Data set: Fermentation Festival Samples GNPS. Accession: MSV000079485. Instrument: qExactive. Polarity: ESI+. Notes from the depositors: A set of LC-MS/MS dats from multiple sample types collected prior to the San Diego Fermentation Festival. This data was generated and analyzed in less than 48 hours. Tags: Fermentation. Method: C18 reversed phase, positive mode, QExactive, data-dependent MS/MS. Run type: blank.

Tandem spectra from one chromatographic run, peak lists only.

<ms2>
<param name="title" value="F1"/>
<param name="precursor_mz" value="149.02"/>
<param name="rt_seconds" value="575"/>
<mz>105.034 107.061 108.056 108.068 109.064 121.029 121.101 122.071 131.049 132.055 140.082 149.023</mz>
<h>23 12 10 8 3 16 3 50 3 3 14 100</h>
</ms2>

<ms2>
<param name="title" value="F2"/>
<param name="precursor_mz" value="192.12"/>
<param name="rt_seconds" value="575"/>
<mz>109.076 110.071 111.079 111.092 112.087 119.049 124.087 133.076 134.072 136.087 148.087 149.082 150.102 151.098 152.105 165.113 175.098 192.124</mz>
<h>26 33 15 2 15 2 12 3 15 3 2 9 18 51 15 4 31 100</h>
</ms2>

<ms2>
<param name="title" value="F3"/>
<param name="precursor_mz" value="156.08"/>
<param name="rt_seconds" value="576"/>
<mz>110.072 114.066 139.074 156.078</mz>
<h>100 16 34 9</h>
</ms2>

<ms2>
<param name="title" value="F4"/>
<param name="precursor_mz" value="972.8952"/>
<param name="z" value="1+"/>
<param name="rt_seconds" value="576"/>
<mz>197.011 198.991 213.006 214.985 229.001 232.996 247.011 248.991 435.281 449.294 451.275 937.860</mz>
<h>16 12 30 32 100 10 17 4 20 10 4 81</h>
</ms2>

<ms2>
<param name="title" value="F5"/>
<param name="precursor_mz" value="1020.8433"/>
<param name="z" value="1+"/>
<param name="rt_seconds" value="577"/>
<mz>197.012 213.006 214.986 229.001 240.984 247.011 254.963 254.999 256.978 270.994 281.105 297.101 299.079 303.045 317.209 325.078 339.095 435.277 493.266 601.487 769.674 806.171</mz>
<h>11 30 37 100 10 23 8 11 9 6 19 9 11 6 7 22 11 22 7 62 57 8</h>
</ms2>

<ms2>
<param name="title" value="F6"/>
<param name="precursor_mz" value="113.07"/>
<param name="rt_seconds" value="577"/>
<mz>113.060 113.071 113.084 113.090 113.107</mz>
<h>13 42 13 71 100</h>
</ms2>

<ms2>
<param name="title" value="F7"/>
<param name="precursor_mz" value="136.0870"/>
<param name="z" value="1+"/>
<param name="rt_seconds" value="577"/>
<mz>107.061 109.076 119.060 136.087</mz>
<h>2 31 8 100</h>
</ms2>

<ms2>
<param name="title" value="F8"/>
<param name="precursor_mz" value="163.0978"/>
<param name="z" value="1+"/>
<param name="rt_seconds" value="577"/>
<mz>105.034 107.061 107.085 108.056 109.076 110.072 119.061 120.055 121.076 122.071 123.079 135.080 136.087 140.082 145.065 146.071 148.074 163.098</mz>
<h>16 2 1 2 4 2 1 2 7 32 16 1 17 1 5 8 1 100</h>
</ms2>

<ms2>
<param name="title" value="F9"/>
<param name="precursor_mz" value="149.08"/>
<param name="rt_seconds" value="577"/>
<mz>105.034 107.061 108.056 108.068 109.064 121.028 121.065 122.071 131.049 132.055 140.082 149.082</mz>
<h>29 14 13 13 2 25 2 63 5 5 22 100</h>
</ms2>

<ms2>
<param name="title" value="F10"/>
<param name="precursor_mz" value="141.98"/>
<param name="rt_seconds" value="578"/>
<mz>100.051 100.087 100.957 101.071 111.092 113.964 118.967 125.107</mz>
<h>100 21 7 5 5 17 68 13</h>
</ms2>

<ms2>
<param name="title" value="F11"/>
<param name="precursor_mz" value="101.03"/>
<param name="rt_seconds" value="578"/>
<mz>101.035 101.071 101.079 101.108</mz>
<h>80 100 13 24</h>
</ms2>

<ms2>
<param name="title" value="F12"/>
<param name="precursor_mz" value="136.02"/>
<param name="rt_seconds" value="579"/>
<mz>107.061 108.056 109.011 109.076 119.061 121.064 136.021</mz>
<h>2 1 2 27 7 2 100</h>
</ms2>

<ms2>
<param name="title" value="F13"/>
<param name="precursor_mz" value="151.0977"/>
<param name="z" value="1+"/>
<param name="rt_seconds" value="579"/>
<mz>107.086 109.065 109.076 110.072 111.079 124.087 134.071 151.098</mz>
<h>5 2 8 50 72 15 10 100</h>
</ms2>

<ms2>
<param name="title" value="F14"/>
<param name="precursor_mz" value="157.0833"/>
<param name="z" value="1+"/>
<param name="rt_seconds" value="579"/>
<mz>111.075 111.092 115.964 133.975 139.112 157.084</mz>
<h>4 5 100 14 4 57</h>
</ms2>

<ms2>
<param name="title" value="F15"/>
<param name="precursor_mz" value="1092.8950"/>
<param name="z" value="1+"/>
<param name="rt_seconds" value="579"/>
<mz>147.120 171.014 197.012 213.006 214.986 229.001 232.996 239.114 240.984 247.011 254.961 254.999 267.089 281.105 283.083 297.100 299.080 325.078 435.281 601.486 769.676</mz>
<h>8 25 11 54 39 100 11 7 8 28 8 14 8 38 10 9 8 14 8 98 66</h>
</ms2>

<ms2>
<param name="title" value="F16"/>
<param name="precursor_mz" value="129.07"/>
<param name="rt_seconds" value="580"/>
<mz>111.081 111.092 112.095</mz>
<h>5 8 100</h>
</ms2>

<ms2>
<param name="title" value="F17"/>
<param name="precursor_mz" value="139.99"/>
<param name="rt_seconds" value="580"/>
<mz>111.092 116.972 122.071 123.055 123.092 139.988</mz>
<h>3 100 38 6 15 3</h>
</ms2>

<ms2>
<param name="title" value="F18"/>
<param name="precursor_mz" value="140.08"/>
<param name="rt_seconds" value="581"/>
<mz>111.092 116.972 122.071 123.055 123.092 140.082</mz>
<h>5 100 40 5 14 69</h>
</ms2>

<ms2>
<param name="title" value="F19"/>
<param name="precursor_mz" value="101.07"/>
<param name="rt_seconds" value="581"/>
<mz>101.035 101.071 101.079 101.108</mz>
<h>68 100 15 38</h>
</ms2>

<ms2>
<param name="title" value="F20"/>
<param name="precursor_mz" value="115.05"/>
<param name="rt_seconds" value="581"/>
<mz>115.050 115.076 115.087 115.095 115.123</mz>
<h>76 13 32 100 24</h>
</ms2>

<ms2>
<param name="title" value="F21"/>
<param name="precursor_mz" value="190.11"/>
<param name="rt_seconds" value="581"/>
<mz>107.061 108.056 109.076 110.072 111.080 122.071 148.087 148.996 149.023 149.082 150.090 163.097 166.024 167.007 173.082 177.002 190.108</mz>
<h>14 18 3 20 6 17 24 19 60 60 49 25 3 24 24 4 100</h>
</ms2>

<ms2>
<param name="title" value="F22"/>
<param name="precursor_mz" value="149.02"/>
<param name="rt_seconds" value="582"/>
<mz>105.034 107.061 108.056 108.068 121.028 121.101 122.071 132.055 140.082 149.023</mz>
<h>21 8 11 10 16 3 45 4 16 100</h>
</ms2>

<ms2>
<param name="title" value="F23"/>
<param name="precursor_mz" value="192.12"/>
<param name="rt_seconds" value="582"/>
<mz>105.072 108.056 109.076 110.072 110.114 111.080 112.087 124.087 124.095 125.082 133.076 134.071 136.087 138.103 149.082 150.102 151.098 152.106 156.829 165.113 175.098</mz>
<h>4 5 28 73 3 31 30 25 4 5 7 14 5 4 24 38 100 26 4 5 61</h>
</ms2>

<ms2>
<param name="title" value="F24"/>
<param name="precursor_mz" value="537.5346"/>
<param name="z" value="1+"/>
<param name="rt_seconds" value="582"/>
<mz>281.295 282.279 299.305</mz>
<h>22 100 13</h>
</ms2>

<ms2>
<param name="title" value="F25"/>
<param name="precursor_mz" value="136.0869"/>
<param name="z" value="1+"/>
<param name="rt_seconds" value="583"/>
<mz>107.060 109.011 109.076 119.061 136.087</mz>
<h>2 2 29 5 100</h>
</ms2>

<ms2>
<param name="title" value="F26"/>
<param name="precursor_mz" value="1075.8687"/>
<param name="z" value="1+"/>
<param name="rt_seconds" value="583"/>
<mz>153.003 171.014 197.011 198.991 213.006 214.986 229.001 232.996 239.113 247.012 254.963 254.998 256.977 267.090 281.104 283.083 297.100 325.077 339.095 433.295 601.486 769.674</mz>
<h>6 25 21 7 40 36 100 16 6 33 17 16 7 16 23 9 15 21 8 6 68 27</h>
</ms2>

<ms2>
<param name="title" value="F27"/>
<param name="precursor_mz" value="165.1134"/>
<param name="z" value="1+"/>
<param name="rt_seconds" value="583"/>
<mz>107.061 109.076 110.071 111.080 111.092 112.087 119.086 121.076 122.071 123.067 123.092 124.051 124.087 125.095 136.087 137.060 137.096 137.132 138.102 147.080 148.087 165.114</mz>
<h>9 5 5 3 12 2 2 6 14 13 16 4 58 15 2 6 7 2 10 3 35 100</h>
</ms2>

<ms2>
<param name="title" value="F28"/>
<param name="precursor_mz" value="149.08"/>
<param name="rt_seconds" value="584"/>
<mz>105.034 107.061 108.056 108.068 109.064 121.028 121.101 122.071 131.049 132.056 140.081 149.082</mz>
<h>27 11 13 13 4 18 4 60 4 4 16 100</h>
</ms2>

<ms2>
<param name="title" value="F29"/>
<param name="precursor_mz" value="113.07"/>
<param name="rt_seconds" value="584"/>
<mz>113.060 113.071 113.084 113.090 113.108</mz>
<h>11 51 13 73 100</h>
</ms2>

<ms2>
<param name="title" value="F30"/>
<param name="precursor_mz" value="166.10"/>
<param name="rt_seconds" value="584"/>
<mz>115.964 124.087 125.071 125.090 142.967 148.087 148.112 151.075 166.097</mz>
<h>9 100 10 3 14 4 14 4 55</h>
</ms2>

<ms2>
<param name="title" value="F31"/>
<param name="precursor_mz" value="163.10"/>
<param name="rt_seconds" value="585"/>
<mz>105.034 107.060 107.071 107.086 108.056 109.076 110.071 119.061 120.055 121.076 122.071 123.079 135.080 136.087 140.081 145.065 146.071 163.098</mz>
<h>16 2 2 1 1 2 5 1 3 6 32 16 1 16 4 4 7 100</h>
</ms2>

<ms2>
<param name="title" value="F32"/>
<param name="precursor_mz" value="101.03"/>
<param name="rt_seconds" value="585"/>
<mz>101.035 101.071 101.079 101.108</mz>
<h>77 100 14 22</h>
</ms2>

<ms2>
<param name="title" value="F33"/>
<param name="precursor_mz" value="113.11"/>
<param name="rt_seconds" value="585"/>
<mz>113.060 113.071 113.084 113.090 113.107</mz>
<h>15 54 10 82 100</h>
</ms2>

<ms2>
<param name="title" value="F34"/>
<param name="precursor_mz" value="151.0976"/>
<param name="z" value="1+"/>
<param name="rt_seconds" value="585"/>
<mz>107.086 109.076 110.072 111.079 124.087 134.071 151.098</mz>
<h>8 8 56 76 16 12 100</h>
</ms2>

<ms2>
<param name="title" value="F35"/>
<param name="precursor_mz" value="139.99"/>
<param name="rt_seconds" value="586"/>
<mz>111.092 116.972 122.071 123.056 123.092</mz>
<h>3 100 46 7 14</h>
</ms2>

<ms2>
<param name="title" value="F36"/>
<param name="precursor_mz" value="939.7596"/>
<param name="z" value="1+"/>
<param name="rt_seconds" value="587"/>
<mz>213.007 214.985 221.114 229.001 230.002 230.998 319.224 327.225 374.869 403.282 475.305 487.375 541.387 603.535 625.514 639.491 657.505 697.530 737.538 823.640 921.750 939.748</mz>
<h>5 7 4 20 17 13 5 4 3 5 5 16 28 7 11 4 5 14 3 100 5 5</h>
</ms2>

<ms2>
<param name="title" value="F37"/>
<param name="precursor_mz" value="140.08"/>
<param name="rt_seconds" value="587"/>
<mz>111.092 116.972 122.071 123.056 123.092 140.082</mz>
<h>4 100 46 5 14 72</h>
</ms2>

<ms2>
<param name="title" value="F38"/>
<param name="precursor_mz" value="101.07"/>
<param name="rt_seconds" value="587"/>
<mz>101.035 101.071 101.079 101.108</mz>
<h>66 100 16 32</h>
</ms2>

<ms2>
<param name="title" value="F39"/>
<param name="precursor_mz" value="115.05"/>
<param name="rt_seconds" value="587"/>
<mz>115.050 115.075 115.087 115.095 115.123</mz>
<h>73 19 41 100 21</h>
</ms2>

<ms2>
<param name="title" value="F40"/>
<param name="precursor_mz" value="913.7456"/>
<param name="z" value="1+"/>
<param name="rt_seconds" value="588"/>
<mz>221.114 240.983 254.962 254.999 270.994 274.989 319.222 325.076 339.094 461.357 505.352 515.370 541.384 559.396 577.521 599.502 657.506 671.518 713.559 778.125 797.626 895.734</mz>
<h>5 16 22 20 5 7 4 6 6 5 6 17 12 5 6 12 5 7 6 5 100 8</h>
</ms2>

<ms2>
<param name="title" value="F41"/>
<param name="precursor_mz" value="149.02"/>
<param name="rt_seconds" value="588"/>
<mz>105.034 107.061 108.056 108.068 109.064 121.029 121.101 122.071 131.049 132.055 140.082 149.023</mz>
<h>21 7 11 8 2 15 1 44 3 3 12 100</h>
</ms2>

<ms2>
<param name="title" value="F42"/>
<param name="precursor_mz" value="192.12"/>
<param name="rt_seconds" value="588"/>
<mz>107.061 109.076 110.071 111.080 112.087 124.087 133.076 134.071 136.087 138.102 148.087 149.082 150.077 150.091 150.102 151.098 152.106 165.114 175.097</mz>
<h>5 35 88 36 39 21 11 36 5 7 6 23 8 5 40 100 31 10 62</h>
</ms2>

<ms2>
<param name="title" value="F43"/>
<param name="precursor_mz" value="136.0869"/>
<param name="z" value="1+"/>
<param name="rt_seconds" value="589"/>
<mz>107.061 108.056 109.076 119.060 121.063 136.087</mz>
<h>2 1 32 6 2 100</h>
</ms2>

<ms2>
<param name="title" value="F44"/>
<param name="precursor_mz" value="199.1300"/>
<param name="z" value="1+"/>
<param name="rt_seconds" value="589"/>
<mz>100.076 100.087 110.072 111.117 112.051 151.981 153.114 158.154 199.131</mz>
<h>50 9 5 18 5 4 6 9 100</h>
</ms2>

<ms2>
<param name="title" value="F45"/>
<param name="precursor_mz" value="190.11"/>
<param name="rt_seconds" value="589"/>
<mz>107.061 108.056 110.072 111.079 122.071 123.964 125.980 136.087 147.066 148.087 148.996 149.023 149.082 150.090 163.097 167.007 167.019 173.082 190.108</mz>
<h>7 11 17 7 22 4 4 3 4 19 7 50 60 45 20 26 3 20 100</h>
</ms2>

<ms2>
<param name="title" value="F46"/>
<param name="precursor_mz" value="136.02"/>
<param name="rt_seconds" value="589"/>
<mz>107.061 108.056 108.089 109.011 109.076 119.060 121.064 121.101 136.021</mz>
<h>1 1 1 1 25 5 1 1 100</h>
</ms2>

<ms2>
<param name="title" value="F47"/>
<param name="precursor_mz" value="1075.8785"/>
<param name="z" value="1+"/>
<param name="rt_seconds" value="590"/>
<mz>171.014 197.011 198.991 213.007 214.986 229.001 232.995 239.113 240.983 247.011 254.963 255.000 267.089 281.105 283.084 297.100 325.077 339.093 409.170 433.298 601.484 769.674</mz>
<h>24 18 10 30 31 100 18 6 11 24 10 5 19 21 6 11 17 6 5 10 45 26</h>
</ms2>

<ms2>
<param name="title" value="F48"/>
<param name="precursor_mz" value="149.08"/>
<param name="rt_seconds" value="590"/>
<mz>105.034 107.061 108.056 108.068 109.064 121.028 121.101 122.071 131.049 132.056 140.081 149.082</mz>
<h>27 10 12 11 4 26 2 56 4 5 17 100</h>
</ms2>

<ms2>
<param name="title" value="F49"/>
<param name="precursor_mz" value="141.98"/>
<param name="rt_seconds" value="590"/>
<mz>100.051 100.087 100.957 101.071 111.092 113.964 118.967 124.087 125.107 131.974</mz>
<h>100 19 7 5 5 15 56 4 12 4</h>
</ms2>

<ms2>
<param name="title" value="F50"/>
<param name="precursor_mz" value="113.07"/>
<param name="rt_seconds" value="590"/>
<mz>100.996 113.071</mz>
<h>4 100</h>
</ms2>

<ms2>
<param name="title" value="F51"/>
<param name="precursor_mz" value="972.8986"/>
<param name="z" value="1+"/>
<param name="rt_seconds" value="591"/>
<mz>119.893 197.011 198.991 213.006 214.007 214.986 215.984 229.001 230.001 230.980 232.995 238.072 247.011 248.011 413.378 415.048 435.276 436.280 441.488 504.965 938.859</mz>
<h>4 8 15 26 6 37 5 91 26 6 6 4 21 6 4 4 5 5 4 4 100</h>
</ms2>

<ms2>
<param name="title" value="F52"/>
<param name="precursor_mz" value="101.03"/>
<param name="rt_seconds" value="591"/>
<mz>101.035 101.071 101.108</mz>
<h>73 100 23</h>
</ms2>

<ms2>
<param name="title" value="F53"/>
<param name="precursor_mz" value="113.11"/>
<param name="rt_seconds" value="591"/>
<mz>113.060 113.071 113.084 113.090 113.107</mz>
<h>11 54 15 85 100</h>
</ms2>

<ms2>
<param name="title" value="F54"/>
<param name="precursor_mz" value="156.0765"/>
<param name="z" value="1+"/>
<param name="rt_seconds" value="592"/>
<mz>110.072 114.066 139.074 139.123 156.079</mz>
<h>100 20 27 4 9</h>
</ms2>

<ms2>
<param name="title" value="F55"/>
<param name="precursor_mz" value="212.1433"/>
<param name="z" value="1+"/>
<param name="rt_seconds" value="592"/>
<mz>120.081 181.101 183.085 197.132 212.143</mz>
<h>17 23 4 6 100</h>
</ms2>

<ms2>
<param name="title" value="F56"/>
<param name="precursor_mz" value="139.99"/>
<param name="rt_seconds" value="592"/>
<mz>111.092 116.972 122.071 123.055 123.092</mz>
<h>3 100 51 5 15</h>
</ms2>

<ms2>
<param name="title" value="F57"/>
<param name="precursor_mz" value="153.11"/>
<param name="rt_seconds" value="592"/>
<mz>101.011 109.076 110.072 111.080 111.092 112.036 112.087 117.960 135.117 136.087 153.113</mz>
<h>3 4 12 6 18 6 100 4 4 30 51</h>
</ms2>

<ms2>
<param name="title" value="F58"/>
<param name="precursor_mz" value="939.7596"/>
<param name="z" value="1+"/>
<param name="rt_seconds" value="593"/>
<mz>213.006 214.985 215.985 229.001 230.001 230.998 247.010 248.012 337.235 473.361 475.304 487.372 531.364 541.383 599.423 625.514 657.501 697.537 823.640 837.649 921.740 939.754</mz>
<h>6 19 6 42 17 24 9 7 6 28 6 15 7 30 8 18 9 25 100 8 10 21</h>
</ms2>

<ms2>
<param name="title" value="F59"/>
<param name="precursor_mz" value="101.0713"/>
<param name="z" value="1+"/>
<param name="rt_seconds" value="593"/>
<mz>101.035 101.071 101.079 101.108</mz>
<h>70 100 17 35</h>
</ms2>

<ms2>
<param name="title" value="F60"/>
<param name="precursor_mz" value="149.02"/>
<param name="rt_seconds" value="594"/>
<mz>105.034 107.061 108.056 108.068 109.064 121.028 121.101 122.071 131.049 132.055 140.082 149.023</mz>
<h>20 9 9 9 4 18 2 44 2 3 15 100</h>
</ms2>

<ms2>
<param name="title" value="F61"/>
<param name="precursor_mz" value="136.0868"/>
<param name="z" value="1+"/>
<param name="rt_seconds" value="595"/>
<mz>107.061 109.076 119.060 121.064 136.087</mz>
<h>2 27 5 2 100</h>
</ms2>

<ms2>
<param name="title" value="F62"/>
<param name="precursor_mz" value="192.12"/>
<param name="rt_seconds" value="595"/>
<mz>109.076 110.071 111.079 112.087 120.004 122.071 124.087 125.083 133.076 134.071 135.080 136.087 138.103 148.087 149.082 150.102 151.098 152.105 165.113 175.098 192.124</mz>
<h>15 40 17 19 2 4 12 2 4 15 2 4 2 2 9 12 45 14 10 28 100</h>
</ms2>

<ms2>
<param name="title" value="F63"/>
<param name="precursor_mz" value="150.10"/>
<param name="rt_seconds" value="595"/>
<mz>106.037 107.060 108.904 109.076 110.084 122.032 122.071 123.075 123.092 133.076 135.066 135.079 150.102</mz>
<h>2 1 7 26 19 2 2 2 8 9 2 1 100</h>
</ms2>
